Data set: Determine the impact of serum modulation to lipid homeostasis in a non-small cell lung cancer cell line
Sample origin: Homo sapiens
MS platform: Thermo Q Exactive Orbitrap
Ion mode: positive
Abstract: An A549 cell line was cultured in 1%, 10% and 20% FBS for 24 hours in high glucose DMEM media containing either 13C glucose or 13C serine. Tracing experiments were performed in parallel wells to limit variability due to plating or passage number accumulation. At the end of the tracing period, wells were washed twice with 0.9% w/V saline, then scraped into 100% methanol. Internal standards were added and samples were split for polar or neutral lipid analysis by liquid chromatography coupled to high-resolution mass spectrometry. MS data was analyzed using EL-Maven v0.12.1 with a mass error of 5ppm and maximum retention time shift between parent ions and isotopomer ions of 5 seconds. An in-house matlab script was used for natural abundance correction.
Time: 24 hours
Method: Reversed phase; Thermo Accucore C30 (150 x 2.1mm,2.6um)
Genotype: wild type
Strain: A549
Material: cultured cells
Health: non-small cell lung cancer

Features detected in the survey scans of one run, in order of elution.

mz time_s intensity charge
457.204 135 1.4e5 -
273.133 135 1.4e5 -
423.141 135 1.3e5 -
405.188 135 1.3e5 -
393.131 135 1.2e5 -
508.275 135 1.2e5 -
361.162 135 1.2e5 -
548.343 135 1.2e5 -
527.282 135 1.1e5 -
463.230 135 1.1e5 -
661.246 135 1.1e5 -
369.188 136 8.4e5 -
383.204 136 7.8e5 -
399.199 136 7.3e5 -
311.089 136 6.5e5 -
355.172 136 6.2e5 -
316.175 136 6.1e5 -
388.233 136 5.8e5 -
383.167 136 5.7e5 -
288.180 136 5.3e5 -
360.201 136 5.2e5 -
441.209 136 5.1e5 -
327.178 136 4.9e5 -
365.193 136 4.6e5 -
313.162 136 4.4e5 -
409.183 136 4.2e5 -
344.206 136 4.1e5 -
416.264 136 3.9e5 -
423.199 136 3.9e5 -
462.269 136 3.8e5 -
397.220 136 3.7e5 -
413.214 136 3.7e5 -
246.170 136 3.5e5 -
437.214 136 3.4e5 -
325.105 136 3.4e5 -
427.230 136 3.4e5 -
283.153 136 3.3e5 -
386.217 136 3.1e5 -
297.169 136 3.0e5 -
349.162 136 3.0e5 -
380.227 136 2.9e5 -
276.144 136 2.8e5 -
402.212 136 2.6e5 -
460.253 136 2.3e5 -
385.220 136 2.3e5 -
337.104 136 2.3e5 -
251.125 136 2.3e5 -
451.230 136 2.2e5 -
513.267 136 2.2e5 -
478.264 136 2.2e5 -
411.141 136 2.0e5 -
244.154 136 2.0e5 -
309.110 136 1.9e5 -
391.172 136 1.9e5 -
497.235 136 1.8e5 -
221.117 136 1.8e5 -
464.249 136 1.8e5 -
259.154 136 1.7e5 -
210.050 136 1.7e5 -
425.178 136 1.7e5 -
343.210 136 1.6e5 -
289.164 136 1.6e5 -
393.152 136 1.6e5 -
249.148 136 1.6e5 -
281.078 136 1.4e5 -
493.240 136 1.4e5 -
313.125 136 1.4e5 -
269.078 136 1.4e5 -
235.133 136 1.4e5 -
323.089 136 1.4e5 -
342.103 136 1.3e5 -
444.222 136 1.3e5 -
451.172 136 1.3e5 -
237.109 136 1.3e5 -
539.282 136 1.3e5 -
441.152 136 1.2e5 -
423.162 136 1.2e5 -
273.167 136 1.1e5 -
398.165 136 1.1e5 -
352.196 136 1.1e5 -
414.211 136 1.0e5 -
383.110 136 1.0e5 -
339.178 136 6.0e5 -
253.104 136 3.8e5 -
321.167 136 2.8e5 -
423.235 136 2.6e5 -
299.185 136 2.3e5 -
211.133 136 1.9e5 -
301.104 136 1.7e5 -
353.099 136 1.6e5 -
377.193 136 1.5e5 -
479.225 136 1.5e5 -
370.222 136 1.3e5 -
419.203 136 1.2e5 -
231.123 136 1.1e5 -
459.256 136 1.1e5 -
359.206 136 1.1e5 -
379.136 136 1.0e5 -
264.180 136 1.0e5 -
353.193 137 4.2e5 -
316.211 137 2.8e5 -
356.206 137 1.7e5 -
342.191 137 1.6e5 -
287.149 137 1.6e5 -
417.188 137 1.4e5 -
483.220 137 1.4e5 -
434.238 138 4.1e5 -
455.225 138 4.0e5 -
371.146 138 3.9e5 -
499.251 138 2.3e5 -
255.123 138 2.2e5 -
311.184 138 2.2e5 -
279.159 138 2.2e5 -
472.290 138 2.1e5 -
223.133 138 1.9e5 -
285.109 138 1.4e5 -
294.191 138 1.4e5 -
338.217 138 1.2e5 -
271.154 138 2.7e5 -
379.209 138 1.9e5 -
415.230 138 1.7e5 -
225.112 138 1.5e5 -
522.291 138 1.2e5 -
436.254 139 5.0e5 -
409.219 139 3.8e5 -
341.195 139 3.3e5 -
407.204 139 3.2e5 -
483.256 139 2.7e5 -
257.138 139 2.7e5 -
409.162 139 2.5e5 -
504.280 139 2.0e5 -
365.136 139 1.8e5 -
337.199 139 1.4e5 -
337.141 139 1.4e5 -
293.078 139 1.3e5 -
499.288 139 1.3e5 -
321.210 139 1.1e5 -
339.120 139 8.0e5 -
267.159 139 2.4e5 -
421.219 139 2.2e5 -
299.089 139 2.0e5 -
430.280 139 1.9e5 -
408.259 139 1.7e5 -
329.136 139 1.6e5 -
494.295 139 1.6e5 -
403.172 139 1.4e5 -
562.322 139 1.4e5 -
548.306 139 1.3e5 -
419.247 139 1.3e5 -
349.199 139 1.2e5 -
309.167 140 4.3e5 -
334.222 140 3.5e5 -
371.204 140 2.5e5 -
367.115 140 1.9e5 -
483.199 140 1.8e5 -
465.245 140 1.7e5 -
541.298 140 1.2e5 -
536.306 140 1.2e5 -
566.317 140 1.1e5 -
500.285 140 1.0e5 -
432.259 141 7.4e5 -
406.243 141 5.5e5 -
402.248 141 5.4e5 -
399.178 141 4.1e5 -
427.173 141 3.1e5 -
343.115 141 2.9e5 -
395.146 141 2.8e5 -
372.238 141 2.7e5 -
283.094 141 2.4e5 -
488.285 141 2.3e5 -
311.125 141 2.1e5 -
345.131 141 1.9e5 -
473.214 141 1.7e5 -
455.167 141 1.7e5 -
399.236 141 1.5e5 -
237.148 141 1.3e5 -
485.272 141 1.2e5 -
272.185 141 1.2e5 -
225.148 141 1.1e5 -
215.128 141 1.0e5 -
481.277 141 9.8e4 -
320.206 141 8.7e5 -
341.099 141 8.4e5 -
350.217 141 3.8e5 -
367.151 141 3.4e5 -
425.157 141 2.5e5 -
414.248 141 2.0e5 -
355.211 141 1.7e5 -
428.264 141 1.4e5 -
437.157 141 1.2e5 -
422.274 141 1.2e5 -
303.180 141 1.1e5 -
219.138 141 9.9e4 -
346.222 142 8.8e5 1
397.162 142 6.4e5 -
418.243 142 6.4e5 -
360.238 142 6.0e5 -
415.173 142 5.8e5 -
358.222 142 4.8e5 -
327.120 142 4.8e5 -
